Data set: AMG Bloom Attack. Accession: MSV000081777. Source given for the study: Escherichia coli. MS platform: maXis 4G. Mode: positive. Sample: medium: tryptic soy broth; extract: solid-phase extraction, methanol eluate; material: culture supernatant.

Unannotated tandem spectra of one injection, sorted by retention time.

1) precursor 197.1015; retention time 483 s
strong (>30%): 197.100
medium (5-30%): 80.938 82.933 98.047 136.078 137.992 138.046 151.128 154.049 169.093 180.077
weak (<5%): 124.086

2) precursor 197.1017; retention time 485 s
strong (>30%): 197.102
medium (5-30%): 127.068 137.059 153.121 154.054 170.112

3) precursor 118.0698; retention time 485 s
strong (>30%): 118.071
medium (5-30%): 75.916 76.924
weak (<5%): 74.927

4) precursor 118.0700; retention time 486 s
strong (>30%): 118.069
medium (5-30%): 76.923 94.929 112.934
weak (<5%): 92.937 93.944

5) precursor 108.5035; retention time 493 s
strong (>30%): 79.008 92.035 96.997

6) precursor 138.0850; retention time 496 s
strong (>30%): 138.084
medium (5-30%): 96.066 97.064 116.956 120.015
weak (<5%): 133.957

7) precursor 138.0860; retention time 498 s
strong (>30%): 138.084
medium (5-30%): 93.033 99.044 120.064 121.054

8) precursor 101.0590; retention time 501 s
strong (>30%): 101.059
medium (5-30%): 79.980 98.000

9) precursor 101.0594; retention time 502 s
strong (>30%): 101.059
medium (5-30%): 98.496

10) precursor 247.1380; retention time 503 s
strong (>30%): 124.072
medium (5-30%): 83.044 120.062 125.075 133.960 148.074 163.056 165.099 178.070 180.896 202.870 206.117 228.094 229.066
weak (<5%): 159.074 184.861 229.139

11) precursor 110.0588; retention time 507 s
strong (>30%): 96.998 106.004 110.059
medium (5-30%): 87.997 97.995 106.999

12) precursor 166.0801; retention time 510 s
strong (>30%): 124.073 166.080
medium (5-30%): 83.053 84.035 109.059 121.066 125.065 148.042 148.073 163.000
weak (<5%): 93.062 107.049 110.047 120.068 123.076 126.096 127.071 136.088

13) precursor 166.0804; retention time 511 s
strong (>30%): 124.074 166.079
medium (5-30%): 83.053 125.065
weak (<5%): 82.051 84.054 107.049 108.071 123.053 123.080 126.058 137.954 139.129 145.056 148.068 149.056 150.086 154.059

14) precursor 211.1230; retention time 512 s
strong (>30%): 211.124
medium (5-30%): 98.044 109.088 115.038 119.055 123.076 128.074 129.034 134.030 138.109 168.063 173.035
weak (<5%): 153.153

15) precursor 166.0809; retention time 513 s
strong (>30%): 124.074 125.067 166.080
medium (5-30%): 84.035 107.047 108.059 123.073 148.069 149.096
weak (<5%): 79.045 80.940 81.034 83.049 93.033 109.065 115.946 126.065 149.054

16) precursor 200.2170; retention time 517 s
strong (>30%): 200.220
medium (5-30%): 161.078 171.947 184.036

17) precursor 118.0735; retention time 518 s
strong (>30%): 118.074
medium (5-30%): 75.917 76.927 94.936

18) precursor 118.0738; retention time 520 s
strong (>30%): 118.075
medium (5-30%): 94.935 104.929 112.942

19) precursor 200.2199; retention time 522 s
strong (>30%): 200.221
medium (5-30%): 128.133 133.961 140.142 189.059
weak (<5%): 169.061

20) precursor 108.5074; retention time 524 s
strong (>30%): 94.058 97.001 106.004

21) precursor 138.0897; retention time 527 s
strong (>30%): 138.091
medium (5-30%): 81.047 98.052 105.031 109.056 121.065 122.059
weak (<5%): 84.041 110.061

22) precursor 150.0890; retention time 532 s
strong (>30%): 133.066 150.089
medium (5-30%): 109.069 115.981 116.960 133.971 147.034
weak (<5%): 93.036 110.068

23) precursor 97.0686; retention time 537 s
strong (>30%): 97.068
medium (5-30%): 96.033 96.057

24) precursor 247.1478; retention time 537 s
strong (>30%): 124.077
medium (5-30%): 83.048 125.081 131.073 135.067 136.030 148.075 165.098 189.098 191.951 193.153 206.125 213.102 217.866

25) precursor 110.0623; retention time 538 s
strong (>30%): 97.004 110.061
medium (5-30%): 83.053 86.996 87.997 100.004 105.987
weak (<5%): 83.032 88.994 93.028 105.001

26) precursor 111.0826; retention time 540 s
strong (>30%): 97.002 111.083
medium (5-30%): 78.997 87.995 88.997 91.959 92.046 97.049 97.999 98.998 100.005 105.992 106.008 106.124 107.002 109.000
weak (<5%): 93.040 109.144

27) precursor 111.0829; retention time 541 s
strong (>30%): 97.000 111.084
medium (5-30%): 87.998 89.001 92.956 93.992 97.999 106.005

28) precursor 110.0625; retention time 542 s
strong (>30%): 87.997 97.002 110.062
medium (5-30%): 98.002 101.002 106.008 106.024 107.034
weak (<5%): 106.949 107.140

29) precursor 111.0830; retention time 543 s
strong (>30%): 111.083
weak (<5%): 93.030 106.006 109.065

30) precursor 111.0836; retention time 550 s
strong (>30%): 97.003 111.084
medium (5-30%): 87.997 98.000 106.007 107.007
weak (<5%): 107.091

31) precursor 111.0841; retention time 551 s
strong (>30%): 97.001 111.084
medium (5-30%): 78.998 87.999 97.994 106.008 107.007 108.884
weak (<5%): 83.056 96.055 100.005 109.009

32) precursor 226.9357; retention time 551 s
strong (>30%): 90.970
medium (5-30%): 82.939 111.109 123.114 132.957 139.973 142.958 148.950 167.105 182.882 184.194 184.971 185.060 185.201 186.093 187.105 198.050 202.983

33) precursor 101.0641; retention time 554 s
strong (>30%): 101.064
medium (5-30%): 101.098
weak (<5%): 101.154

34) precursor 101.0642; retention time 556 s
strong (>30%): 101.065
medium (5-30%): 98.003

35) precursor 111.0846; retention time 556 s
strong (>30%): 111.085
medium (5-30%): 78.994 83.055 88.000 88.996 97.000 98.001 106.011 107.005

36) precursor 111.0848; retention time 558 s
strong (>30%): 111.086
medium (5-30%): 87.999 97.003 106.014 109.010
weak (<5%): 88.077 97.049

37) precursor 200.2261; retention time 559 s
strong (>30%): 200.226
medium (5-30%): 80.943 99.089 132.090 155.053 157.168 158.066 174.093

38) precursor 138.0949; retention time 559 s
strong (>30%): 138.094
medium (5-30%): 79.044 82.060 96.039 97.068 120.060 121.061 122.086 125.064

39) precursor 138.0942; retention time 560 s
strong (>30%): 138.094
medium (5-30%): 80.048 96.076 97.072 121.058 123.070

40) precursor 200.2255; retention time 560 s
strong (>30%): 200.227
medium (5-30%): 107.056 144.071 157.074 158.040 182.033

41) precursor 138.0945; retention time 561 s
strong (>30%): 138.095
medium (5-30%): 98.055 121.062
weak (<5%): 81.054 109.088 123.059

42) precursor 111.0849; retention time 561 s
strong (>30%): 111.086
medium (5-30%): 88.000 97.005 106.009
weak (<5%): 78.996 107.899

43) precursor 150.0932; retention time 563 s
strong (>30%): 150.093
medium (5-30%): 80.942 82.940 108.074 109.071 110.051 110.089 116.967 121.077 122.091 130.946 133.068 148.081
weak (<5%): 134.067

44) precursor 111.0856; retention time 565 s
strong (>30%): 111.086
medium (5-30%): 97.004 98.001 106.008
weak (<5%): 78.996 83.056 84.073 87.998 100.005 107.005

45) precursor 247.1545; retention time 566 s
strong (>30%): 124.081
medium (5-30%): 80.944 125.083 165.100
weak (<5%): 80.957 107.056 107.960 109.962 121.068 125.970 148.080 177.133 184.122 188.891 189.124 194.119 197.046 206.129

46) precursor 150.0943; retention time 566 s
strong (>30%): 150.094
medium (5-30%): 80.936 91.052 93.066 108.050 109.062 110.080 125.070 125.961 133.064

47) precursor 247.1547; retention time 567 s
strong (>30%): 124.080
medium (5-30%): 80.942 83.057 84.063 107.962 132.033 135.965 161.056 204.049 206.127 208.115 247.155
weak (<5%): 178.120 179.044 189.101 204.120 208.025 228.105

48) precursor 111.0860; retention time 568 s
strong (>30%): 111.085
medium (5-30%): 97.000 106.007 107.007
weak (<5%): 87.998 98.000 100.009

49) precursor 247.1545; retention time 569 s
strong (>30%): 124.081
medium (5-30%): 80.943 121.071 124.057 125.082 137.979 157.069 162.891 169.971 188.030 189.120 206.121 207.137 247.157
weak (<5%): 123.072 135.965 199.979 235.886

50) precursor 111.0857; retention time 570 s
strong (>30%): 111.087
medium (5-30%): 88.002 97.005 98.002 106.010
weak (<5%): 78.993 88.996 93.039

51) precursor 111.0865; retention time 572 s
strong (>30%): 111.086
medium (5-30%): 97.005 106.009
weak (<5%): 78.032 88.002 98.001

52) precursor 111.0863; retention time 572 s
strong (>30%): 111.087
medium (5-30%): 79.993 88.002 88.997 97.005 98.005 106.009 109.036

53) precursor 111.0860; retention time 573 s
strong (>30%): 111.087
medium (5-30%): 88.001 97.003 106.009
weak (<5%): 82.064 84.053 92.044 95.058 97.944

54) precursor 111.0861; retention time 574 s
strong (>30%): 111.086
medium (5-30%): 88.003 88.996 97.004
weak (<5%): 83.045 83.058 98.004 100.945

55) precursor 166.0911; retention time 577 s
strong (>30%): 124.081 166.091
medium (5-30%): 125.070 149.083
weak (<5%): 83.061 84.042 95.055 108.004 110.079 120.074 123.082 126.083 132.073 137.103 139.074 139.113 146.095 148.076

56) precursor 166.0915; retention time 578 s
strong (>30%): 124.081 166.091
medium (5-30%): 84.041 107.060 125.070
weak (<5%): 80.043 80.941 83.055 93.055 109.049 123.095 124.051 126.070 136.084 148.089 149.074

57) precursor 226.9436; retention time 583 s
strong (>30%): 90.973
medium (5-30%): 97.101 116.968 134.954 143.953 148.078 158.960 160.027 161.956 163.956 167.171 172.094 179.975 184.205 185.103 196.076 199.079 211.117

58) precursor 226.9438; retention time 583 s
strong (>30%): 90.973
medium (5-30%): 83.084 115.045 126.072 132.966 155.150 158.080 158.960 161.965 167.174 171.079 173.093 182.144 182.971 184.202 184.975 188.092 203.136

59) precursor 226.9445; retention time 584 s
strong (>30%): 90.973
medium (5-30%): 74.935 80.944 112.948 115.962 116.966 123.112 128.115 134.959 140.990 143.957 150.954 158.958 158.996 161.962 181.972 184.198 195.078

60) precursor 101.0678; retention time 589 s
strong (>30%): 101.067
medium (5-30%): 101.106

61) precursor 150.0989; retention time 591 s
strong (>30%): 150.100
medium (5-30%): 80.946 90.977 91.054 106.063 107.054 110.073 133.064 135.102
weak (<5%): 82.942 111.036

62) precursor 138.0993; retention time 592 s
strong (>30%): 138.098
medium (5-30%): 96.078 97.077 98.055 121.075 122.084 123.067 123.085

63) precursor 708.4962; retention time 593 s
strong (>30%): 439.192 495.255 663.439 664.443
medium (5-30%): 251.041 327.071 383.132 440.200 496.258 551.315 607.379 608.382 665.451 706.132 706.465 706.808 708.498
weak (<5%): 328.072

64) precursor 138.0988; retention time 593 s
strong (>30%): 137.104 138.099
medium (5-30%): 138.067
weak (<5%): 137.350

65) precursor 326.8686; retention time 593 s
strong (>30%): 90.974
medium (5-30%): 83.085 106.944 136.057 158.958 186.995 217.113 220.866 241.031 245.123 248.901 251.073 256.133 283.159 285.048 294.143 310.177 325.331

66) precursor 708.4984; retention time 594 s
strong (>30%): 439.196 495.256 663.441 664.444
medium (5-30%): 251.040 327.072 383.133 440.198 496.261 551.317 552.323 607.379 608.386 665.449 706.131 706.468 706.804 708.501

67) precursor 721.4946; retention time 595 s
strong (>30%): 685.422
medium (5-30%): 90.975 158.958 216.922 226.941 244.163 322.783 372.260 439.206 495.262 496.266 663.443 664.434 686.417 691.676 717.904
weak (<5%): 117.085 303.208

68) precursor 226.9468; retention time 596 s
strong (>30%): 90.975
medium (5-30%): 148.086 158.961
weak (<5%): 91.952 100.109 107.973 111.113 114.953 116.950 116.972 122.080 132.960 163.093 167.078 181.096 185.084 198.099 212.099

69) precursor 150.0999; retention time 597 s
strong (>30%): 80.944 150.098
medium (5-30%): 93.043 109.070 110.059 117.035 125.071 133.051 136.096 147.089
weak (<5%): 95.054

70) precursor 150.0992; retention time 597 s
strong (>30%): 150.100
medium (5-30%): 80.944 83.058 95.059 109.047 110.053 110.066 123.079 133.072 134.071 136.093 137.093 148.090

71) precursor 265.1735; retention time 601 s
strong (>30%): 124.084 148.084 165.111 166.094 206.137 207.121
medium (5-30%): 83.060 107.057 208.124
weak (<5%): 110.069 122.070 124.058 125.075 125.104 149.088 206.046 225.101 247.192

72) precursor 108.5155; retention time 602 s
strong (>30%): 97.007 106.013
medium (5-30%): 86.998 88.001 92.047 96.008 98.005 102.954 105.994 107.009

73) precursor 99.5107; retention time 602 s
strong (>30%): 97.007
medium (5-30%): 78.997 88.003 92.947 98.005
weak (<5%): 74.933 87.002 97.080

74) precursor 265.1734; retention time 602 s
strong (>30%): 148.084 165.110 206.137 207.119
medium (5-30%): 83.057 98.074 102.964 124.086 125.093 149.084 166.092 166.106 188.893 207.055 215.893 246.135 265.177
weak (<5%): 239.123
